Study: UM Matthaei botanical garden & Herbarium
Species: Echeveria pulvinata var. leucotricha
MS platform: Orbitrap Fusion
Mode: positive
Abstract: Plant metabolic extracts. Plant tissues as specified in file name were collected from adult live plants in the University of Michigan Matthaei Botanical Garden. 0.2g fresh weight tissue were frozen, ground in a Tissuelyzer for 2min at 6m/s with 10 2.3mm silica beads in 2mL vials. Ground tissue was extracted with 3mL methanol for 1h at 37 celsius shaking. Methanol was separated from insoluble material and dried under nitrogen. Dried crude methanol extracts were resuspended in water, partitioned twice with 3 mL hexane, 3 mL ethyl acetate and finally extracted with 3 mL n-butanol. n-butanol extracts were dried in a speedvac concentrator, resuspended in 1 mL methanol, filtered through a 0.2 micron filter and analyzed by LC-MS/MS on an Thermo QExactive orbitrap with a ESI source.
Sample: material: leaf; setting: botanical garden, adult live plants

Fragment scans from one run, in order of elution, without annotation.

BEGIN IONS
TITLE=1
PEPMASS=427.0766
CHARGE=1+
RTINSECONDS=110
158.9966 5
170.9961 8
177.0073 5
182.9968 3
189.0066 9
201.0074 11
219.0175 13
237.0284 7
243.0175 16
261.0282 100
265.0239 14
273.0281 9
279.0388 52
291.0390 17
321.0495 41
333.0483 3
351.0588 8
427.0768 16
END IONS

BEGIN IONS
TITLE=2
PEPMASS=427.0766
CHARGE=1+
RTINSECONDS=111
170.9964 11
177.0074 6
182.9965 4
189.0064 14
201.0070 14
219.0182 14
237.0280 5
243.0175 19
261.0280 100
265.0232 17
273.0284 10
279.0389 59
291.0383 20
321.0497 38
321.0853 4
333.0477 4
351.0605 7
427.0753 23
END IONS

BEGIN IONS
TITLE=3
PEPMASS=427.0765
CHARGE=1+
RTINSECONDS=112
158.9959 6
170.9964 7
189.0068 15
201.0073 11
219.0174 10
231.0172 6
243.0187 19
261.0279 100
265.0220 20
273.0283 8
279.0390 59
291.0394 31
321.0487 47
321.0844 5
333.0497 5
336.1147 9
351.0605 7
427.0760 19
END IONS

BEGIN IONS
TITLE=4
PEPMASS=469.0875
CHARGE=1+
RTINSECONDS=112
231.0174 6
249.0275 12
267.0384 10
277.0232 33
285.0497 6
295.0336 75
313.0451 7
319.0325 8
336.0819 4
336.1210 7
345.0491 4
387.0581 13
405.0705 100
423.0276 6
423.0811 65
441.0919 22
END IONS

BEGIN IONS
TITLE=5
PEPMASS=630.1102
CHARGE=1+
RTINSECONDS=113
199.9759 7
253.9868 15
263.9936 9
303.7508 6
306.0026 23
318.0030 9
346.0352 10
348.0508 34
361.9937 18
364.0081 53
392.0394 8
394.0555 100
396.0008 7
438.0445 61
END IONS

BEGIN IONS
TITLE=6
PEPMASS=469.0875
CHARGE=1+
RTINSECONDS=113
66.0639 3
100.0668 3
128.8479 3
169.9026 4
231.0182 8
249.0282 14
267.0393 11
277.0232 33
285.0501 5
295.0334 65
313.0445 9
317.0526 4
318.2177 4
319.0323 8
387.0610 11
405.0700 100
423.0807 55
441.0920 25
END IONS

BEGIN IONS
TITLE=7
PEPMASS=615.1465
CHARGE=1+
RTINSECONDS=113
92.9556 4
196.0130 4
202.0766 4
249.0280 7
255.0459 5
297.1406 5
387.0617 10
405.0706 100
423.0811 68
441.0941 36
457.1931 5
615.1514 24
END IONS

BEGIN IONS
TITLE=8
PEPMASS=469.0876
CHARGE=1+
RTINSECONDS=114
231.0180 6
249.0277 16
267.0388 10
277.0230 31
285.0492 5
295.0337 63
313.0443 7
319.0335 5
337.0425 4
345.0496 5
387.0608 12
405.0703 100
423.0806 53
441.0923 29
END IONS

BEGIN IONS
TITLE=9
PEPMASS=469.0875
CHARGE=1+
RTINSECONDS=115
76.9660 6
126.0612 6
231.0178 7
249.0282 8
267.0392 9
277.0241 36
285.0490 7
295.0337 67
313.0462 7
319.0345 9
336.1192 11
387.0633 14
405.0703 100
423.0799 75
441.0919 31
END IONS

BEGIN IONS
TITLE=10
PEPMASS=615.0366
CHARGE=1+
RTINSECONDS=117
143.0015 11
161.0121 22
186.9913 17
205.0021 42
223.0126 38
229.0377 9
248.9916 61
267.0023 81
273.0273 12
317.0180 30
318.9969 8
335.0284 12
337.0074 16
342.9972 8
361.0070 24
386.9854 13
404.9976 91
423.0080 100
END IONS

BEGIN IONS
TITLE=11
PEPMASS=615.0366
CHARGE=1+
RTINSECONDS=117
116.9862 8
143.0015 14
161.0122 21
186.9913 17
205.0020 44
223.0126 39
229.0379 10
248.9917 62
267.0024 77
273.0280 12
317.0181 33
335.0276 11
337.0076 19
342.9976 8
361.0078 20
386.9868 13
404.9976 88
423.0079 100
END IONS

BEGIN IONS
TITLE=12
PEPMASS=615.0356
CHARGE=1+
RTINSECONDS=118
143.0016 13
161.0122 18
186.9911 14
205.0021 43
223.0123 32
248.9919 63
255.0178 10
267.0019 77
273.0280 10
317.0181 31
318.9977 9
335.0274 9
337.0070 17
342.9969 8
361.0074 22
386.9882 11
404.9977 100
423.0076 99
END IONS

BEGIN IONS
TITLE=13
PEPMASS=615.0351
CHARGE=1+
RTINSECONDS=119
143.0013 11
161.0120 13
186.9916 12
205.0019 36
223.0123 33
229.0385 7
248.9917 51
255.0172 9
267.0023 67
299.0071 10
317.0178 29
318.9964 11
337.0079 16
361.0065 25
379.0173 8
386.9886 10
404.9974 90
423.0081 100
END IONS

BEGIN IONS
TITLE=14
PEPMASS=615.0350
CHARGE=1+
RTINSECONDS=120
143.0016 10
161.0129 20
186.9918 11
197.1093 8
205.0016 40
223.0130 36
248.9917 64
255.0168 10
267.0023 100
317.0188 21
335.0289 14
337.0089 10
361.0100 21
386.9880 16
404.9970 100
423.0077 94
538.3771 8
597.5125 8
END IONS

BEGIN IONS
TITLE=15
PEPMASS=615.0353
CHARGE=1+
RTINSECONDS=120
143.0015 15
161.0125 22
186.9916 13
205.0020 39
223.0124 43
229.0388 12
248.9915 50
255.0182 10
267.0021 69
273.0279 11
289.0247 10
317.0174 30
335.0280 9
337.0079 22
361.0085 15
386.9824 11
404.9984 100
423.0078 96
END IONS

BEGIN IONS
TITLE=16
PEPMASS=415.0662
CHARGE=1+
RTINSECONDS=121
169.0111 5
169.0476 8
197.0424 8
241.0123 100
241.0499 16
336.0633 9
355.0454 14
369.0579 7
373.0545 9
397.0537 49
415.0624 94
END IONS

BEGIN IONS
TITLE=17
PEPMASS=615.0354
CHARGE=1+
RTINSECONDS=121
143.0021 15
161.0126 19
186.9919 13
205.0020 39
223.0128 39
248.9918 51
267.0021 89
273.0280 13
275.0088 11
317.0187 28
318.9973 9
335.0285 13
337.0088 22
361.0095 23
379.0188 10
386.9888 17
404.9977 84
423.0080 100
END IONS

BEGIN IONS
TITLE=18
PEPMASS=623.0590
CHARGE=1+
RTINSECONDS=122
67.0866 5
82.8850 7
265.1921 7
293.0351 13
311.0456 14
336.0493 10
336.0831 11
361.0631 17
379.0730 7
404.2107 8
413.0199 12
431.0310 100
449.0388 76
510.4818 8
END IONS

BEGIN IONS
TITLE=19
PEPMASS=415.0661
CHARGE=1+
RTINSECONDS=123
169.0107 6
169.0466 3
197.0418 6
241.0125 82
241.0481 14
336.0536 4
336.0916 4
355.0456 10
369.0583 8
373.0539 7
397.0548 39
415.0647 100
END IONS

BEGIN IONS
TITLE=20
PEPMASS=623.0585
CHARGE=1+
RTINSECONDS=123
247.0285 5
257.0145 5
293.0351 29
311.0461 19
336.0511 10
336.0883 9
343.0520 10
361.0611 22
379.0717 8
404.9939 5
407.3271 5
413.0223 19
431.0308 100
449.0412 83
467.0498 7
623.0641 5
END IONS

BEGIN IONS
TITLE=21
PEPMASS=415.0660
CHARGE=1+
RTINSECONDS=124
169.0103 6
169.0469 6
197.0419 8
241.0126 97
241.0479 15
355.0441 11
369.0599 8
373.0542 6
397.0550 45
415.0649 100
END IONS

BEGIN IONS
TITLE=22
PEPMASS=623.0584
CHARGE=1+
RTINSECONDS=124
51.0190 5
133.9909 6
150.9546 5
293.0356 23
311.0457 16
333.0758 6
336.0351 14
336.0722 14
343.0517 15
361.0624 21
394.6985 6
413.0220 14
431.0302 100
449.0411 86
467.0531 9
623.0607 7
END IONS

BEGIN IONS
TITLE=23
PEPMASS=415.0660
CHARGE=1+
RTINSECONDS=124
169.0100 3
169.0469 4
197.0417 5
241.0126 85
241.0482 14
355.0441 8
359.1634 3
369.0595 10
373.0515 4
397.0555 45
415.0651 100
END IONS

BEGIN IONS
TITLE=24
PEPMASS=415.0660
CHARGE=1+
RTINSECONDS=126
110.1218 4
111.1439 5
169.0114 9
169.0483 5
197.0427 6
201.2512 4
241.0124 88
241.0500 14
336.0439 6
336.0807 11
355.0460 9
369.0605 8
397.0543 51
415.0653 100
END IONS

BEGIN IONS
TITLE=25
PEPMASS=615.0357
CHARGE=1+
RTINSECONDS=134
143.0016 16
161.0123 17
186.9915 19
205.0020 45
223.0125 40
229.0377 11
248.9917 65
267.0023 94
273.0275 11
317.0180 32
318.9970 12
335.0297 14
337.0069 18
342.9970 9
361.0082 24
386.9863 12
404.9974 93
423.0079 100
END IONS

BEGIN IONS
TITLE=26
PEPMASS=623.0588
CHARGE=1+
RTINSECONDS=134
248.9915 5
256.9772 6
274.9879 27
292.9990 22
293.0350 34
311.0459 25
336.0894 6
343.0513 9
361.0618 27
379.0717 9
405.0010 5
412.9742 18
413.0240 10
430.9929 100
431.0345 77
449.0483 77
467.0536 5
623.0519 6
END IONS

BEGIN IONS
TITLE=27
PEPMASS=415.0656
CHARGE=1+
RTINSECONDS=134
154.9949 5
169.0107 49
169.0472 4
197.0051 9
197.0417 5
215.0160 5
241.0124 100
241.0477 10
311.0184 14
325.0334 5
355.0062 6
355.0450 7
369.0602 5
373.0159 6
373.0568 4
397.0162 7
397.0586 34
415.0654 78
END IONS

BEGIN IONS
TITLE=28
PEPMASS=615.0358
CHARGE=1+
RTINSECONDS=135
143.0015 13
161.0121 22
186.9913 17
205.0019 46
223.0125 40
229.0382 11
248.9917 60
255.0168 9
267.0023 87
273.0280 10
317.0181 29
318.9963 10
335.0284 11
337.0071 20
361.0074 21
386.9867 12
404.9976 95
423.0078 100
END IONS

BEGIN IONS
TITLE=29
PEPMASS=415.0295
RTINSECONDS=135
82.8776 4
169.0107 52
169.0477 5
197.0058 11
241.0125 100
241.0387 5
241.0491 7
252.1400 4
311.0197 19
336.0682 8
336.1039 5
355.0073 8
355.0453 5
373.0161 8
373.0564 5
387.0329 5
397.0091 26
397.0643 27
END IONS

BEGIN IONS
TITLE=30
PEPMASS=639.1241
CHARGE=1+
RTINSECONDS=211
55.0840 4
62.0600 4
85.0913 4
110.9456 4
213.0063 5
219.0178 12
237.0073 7
237.0288 7
255.0184 5
279.0177 9
297.0291 7
321.0282 8
335.9477 10
339.0388 100
357.0492 73
425.0128 5
428.7278 4
477.0722 34
END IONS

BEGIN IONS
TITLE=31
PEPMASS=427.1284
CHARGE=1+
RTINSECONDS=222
66.9754 5
98.9763 5
158.9965 10
177.0062 6
265.0745 27
283.0850 57
307.0854 100
307.1213 9
325.0958 54
367.1047 11
374.8797 6
END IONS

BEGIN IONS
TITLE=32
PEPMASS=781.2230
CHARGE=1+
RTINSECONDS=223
168.1807 6
283.0852 23
307.0850 100
325.0959 57
367.1071 43
427.1275 62
502.3941 8
END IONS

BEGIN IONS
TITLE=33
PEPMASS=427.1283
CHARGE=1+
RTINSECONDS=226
98.9762 3
110.0240 3
152.0705 10
158.9966 6
169.0970 11
177.0071 5
247.0647 5
265.0743 29
283.0851 66
301.0962 4
307.0853 100
325.0957 51
367.1059 18
427.1316 14
END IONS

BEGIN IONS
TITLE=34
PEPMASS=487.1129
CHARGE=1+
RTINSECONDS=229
309.0643 18
327.0749 58
441.1060 100
451.8616 7
END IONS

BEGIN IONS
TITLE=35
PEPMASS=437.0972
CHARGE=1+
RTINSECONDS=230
158.9962 16
177.0073 16
187.0281 10
205.0385 27
219.0174 26
229.0381 68
237.0280 13
243.0541 7
247.0489 94
261.0279 67
265.0235 14
265.0594 29
271.0500 10
275.0437 41
279.0384 73
289.0593 100
293.0545 17
307.0345 28
END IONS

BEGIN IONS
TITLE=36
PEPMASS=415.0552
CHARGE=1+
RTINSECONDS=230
132.0447 16
140.8448 9
161.0126 16
201.0074 9
219.0174 19
225.0061 14
243.0173 68
285.0248 8
311.0413 15
325.0612 15
327.0382 70
335.9012 14
335.9386 17
335.9918 10
345.0489 26
351.0384 12
369.0494 100
387.0588 38
END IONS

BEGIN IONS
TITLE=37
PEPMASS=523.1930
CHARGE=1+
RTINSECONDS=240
76.8721 6
96.9035 7
301.1189 11
313.1179 9
373.1425 9
401.1348 7
409.1388 31
427.1497 16
437.1370 12
445.1599 45
455.1444 30
457.1641 10
463.1715 10
473.1555 100
487.1725 16
491.1646 30
505.1815 56
523.1925 48
END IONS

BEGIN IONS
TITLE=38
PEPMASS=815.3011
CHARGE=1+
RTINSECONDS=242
129.9805 5
265.0744 11
283.0852 16
307.0848 100
325.0957 58
367.1056 47
405.6599 5
427.1270 81
460.5299 5
537.4385 5
655.0880 5
END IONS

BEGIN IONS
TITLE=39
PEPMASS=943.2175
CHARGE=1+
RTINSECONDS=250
219.0177 9
237.0278 10
247.0122 10
265.0229 13
325.0228 4
343.0334 10
361.0441 40
379.0544 24
491.0858 100
509.0966 57
532.1111 3
551.1428 4
END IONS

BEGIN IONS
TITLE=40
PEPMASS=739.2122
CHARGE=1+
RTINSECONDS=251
64.9675 7
68.9820 7
179.9859 7
237.0294 13
247.0118 11
265.0232 16
361.0439 45
379.0543 32
491.0853 100
509.0988 44
582.0148 8
END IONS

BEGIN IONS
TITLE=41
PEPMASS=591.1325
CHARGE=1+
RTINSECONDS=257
169.0476 9
301.0534 8
442.0709 16
443.0795 100
591.1301 6
END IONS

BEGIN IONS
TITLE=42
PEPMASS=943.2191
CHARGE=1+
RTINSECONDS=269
237.0281 4
247.0119 6
265.0233 6
343.0334 29
361.0441 100
379.0535 6
384.0597 3
485.0608 4
647.1111 15
END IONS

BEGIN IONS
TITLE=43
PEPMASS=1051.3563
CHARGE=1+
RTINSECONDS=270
152.0706 39
169.0971 97
182.1189 8
211.1075 25
279.1333 10
303.0506 11
313.1391 13
314.1212 12
331.1490 37
424.1726 13
441.2015 45
459.2108 8
483.2116 20
585.2434 20
603.2546 100
695.2790 25
713.2908 11
905.2932 14
END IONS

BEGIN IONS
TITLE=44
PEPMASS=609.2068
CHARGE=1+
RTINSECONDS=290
205.0391 4
229.0389 4
247.0488 24
265.0594 64
283.0706 10
289.0594 68
301.0590 6
307.0701 27
359.1023 4
377.1132 3
401.1116 11
419.1223 100
END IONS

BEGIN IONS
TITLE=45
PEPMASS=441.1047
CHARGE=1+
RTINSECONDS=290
96.9578 10
138.9682 3
171.0311 8
212.9680 3
241.0353 3
251.0224 4
269.0308 100
287.0413 58
310.0578 5
311.0418 13
323.0414 11
329.0521 5
339.0361 7
367.0315 3
399.0943 6
423.0934 7
441.1044 85
END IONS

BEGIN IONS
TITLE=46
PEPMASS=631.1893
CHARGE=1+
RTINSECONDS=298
81.1013 3
145.8664 3
208.2276 4
227.0203 8
269.0304 18
287.0419 14
325.0208 10
336.0056 8
336.0466 5
343.0318 5
367.0317 5
395.0970 5
405.0841 9
417.6642 5
423.0950 33
441.1042 100
441.1642 5
461.0684 4
END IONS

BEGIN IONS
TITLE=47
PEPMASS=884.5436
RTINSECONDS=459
473.1971 3
474.2027 3
506.2313 3
530.2331 3
533.2180 15
534.2230 7
545.2185 33
546.2238 3
547.2342 14
548.2368 6
562.2578 6
574.2213 3
605.2392 35
606.2461 27
607.2548 12
608.2576 8
852.5172 7
884.5441 100
END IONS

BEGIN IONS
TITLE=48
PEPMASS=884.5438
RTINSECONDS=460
473.1964 3
474.2055 3
517.2221 2
530.2311 3
533.2177 16
534.2253 8
545.2183 31
546.2217 3
547.2343 16
548.2374 8
562.2567 7
574.2226 4
605.2397 34
606.2465 26
607.2537 11
608.2578 9
852.5178 8
884.5439 100
END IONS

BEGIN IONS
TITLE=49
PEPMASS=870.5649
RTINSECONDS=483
459.2180 3
460.2259 2
492.2521 2
516.2512 1
519.2387 12
520.2467 8
531.2391 11
532.2485 1
533.2546 6
534.2557 2
548.2779 6
560.2402 2
591.2600 11
592.2670 26
593.2748 7
594.2794 4
838.5376 3
870.5638 100
END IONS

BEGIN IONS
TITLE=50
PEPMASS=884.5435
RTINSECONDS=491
473.1974 2
474.2047 3
506.2284 3
517.2211 2
533.2175 18
534.2244 9
545.2180 30
546.2245 2
547.2339 12
548.2356 4
562.2567 6
574.2197 4
605.2390 33
606.2462 27
607.2538 9
608.2592 6
852.5143 6
884.5441 100
END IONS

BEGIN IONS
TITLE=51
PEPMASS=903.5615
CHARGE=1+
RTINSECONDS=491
503.2440 17
521.2545 9
537.2495 39
538.2571 42
547.2296 9
564.2350 8
565.2435 60
575.2643 8
581.2737 16
591.2595 6
593.2418 6
606.2461 12
607.2552 36
623.2482 6
624.2564 29
625.2643 100
885.5515 23
903.5598 51
END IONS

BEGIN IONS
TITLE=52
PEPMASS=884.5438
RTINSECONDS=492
474.2044 3
530.2292 2
533.2170 13
534.2238 7
545.2183 26
546.2230 2
547.2338 12
548.2376 4
562.2559 5
574.2183 3
593.2775 2
594.2803 2
605.2391 28
606.2460 23
607.2544 10
608.2585 7
852.5159 6
884.5447 100
END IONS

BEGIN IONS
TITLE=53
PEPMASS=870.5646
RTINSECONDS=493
459.2174 3
460.2259 3
492.2520 3
516.2535 1
519.2389 10
520.2462 8
531.2386 11
532.2444 1
533.2535 7
534.2609 2
548.2775 5
560.2410 2
591.2599 11
592.2668 24
593.2750 8
594.2799 4
838.5378 3
870.5638 100
END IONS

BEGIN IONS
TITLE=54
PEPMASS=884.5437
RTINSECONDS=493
473.1983 3
474.2043 3
517.2244 3
530.2280 3
533.2175 15
534.2256 9
545.2182 31
546.2262 3
547.2341 13
548.2379 5
562.2587 7
574.2224 4
605.2393 32
606.2464 30
607.2538 11
608.2587 8
852.5171 8
884.5450 100
END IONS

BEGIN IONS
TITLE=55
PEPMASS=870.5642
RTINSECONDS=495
459.2166 3
460.2248 2
492.2548 2
516.2482 1
519.2391 11
520.2468 8
531.2387 12
532.2469 1
533.2542 7
534.2582 2
548.2778 6
560.2391 2
591.2600 10
592.2668 26
593.2740 7
594.2789 5
838.5388 3
870.5637 100
END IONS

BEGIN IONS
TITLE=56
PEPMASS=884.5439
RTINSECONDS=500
474.2047 3
506.2308 2
517.2217 3
530.2313 3
533.2172 15
534.2247 8
545.2180 28
546.2258 3
547.2336 13
548.2373 6
562.2577 6
574.2212 4
605.2394 30
606.2465 27
607.2545 11
608.2576 6
852.5172 6
884.5450 100
END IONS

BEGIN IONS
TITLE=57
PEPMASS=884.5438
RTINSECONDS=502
473.1965 2
474.2039 4
506.2303 2
530.2322 3
533.2174 17
534.2244 8
545.2181 31
546.2254 3
547.2337 13
548.2371 4
562.2582 5
574.2229 3
605.2397 35
606.2458 29
607.2541 11
608.2585 9
852.5167 7
884.5449 100
END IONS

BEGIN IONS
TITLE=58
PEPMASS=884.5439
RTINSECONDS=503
473.1983 3
474.2027 3
517.2227 3
530.2285 3
533.2170 17
534.2239 8
545.2184 32
546.2254 3
547.2342 13
548.2372 5
562.2581 6
574.2230 3
605.2393 31
606.2461 27
607.2537 11
608.2587 7
852.5174 6
884.5448 100
END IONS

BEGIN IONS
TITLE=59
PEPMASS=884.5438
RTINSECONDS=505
473.1970 3
474.2022 3
517.2232 3
533.2181 16
534.2246 8
545.2184 30
546.2228 2
547.2340 17
548.2365 7
562.2562 6
574.2167 4
594.2805 2
605.2392 30
606.2467 25
607.2544 13
608.2583 9
852.5186 7
884.5450 100
END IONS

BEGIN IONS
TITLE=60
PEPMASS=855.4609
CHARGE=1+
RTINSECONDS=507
182.9965 3
264.9697 8
282.9794 30
300.9902 20
313.2029 3
313.2728 13
317.1782 11
335.1893 3
335.2573 13
341.0227 4
359.0324 5
543.1973 3
577.2352 80
595.2459 19
599.2193 79
617.2320 10
618.2626 6
855.4590 100
END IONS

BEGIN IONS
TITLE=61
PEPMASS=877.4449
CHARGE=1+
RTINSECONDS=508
135.0432 5
140.9724 5
143.8115 5
153.0898 5
206.8431 6
264.9666 6
271.8852 5
282.9790 11
300.7811 5
300.9896 13
317.1767 9
335.2568 13
470.2198 7
491.9800 5
522.9581 7
599.2195 100
617.2269 10
877.4488 46
END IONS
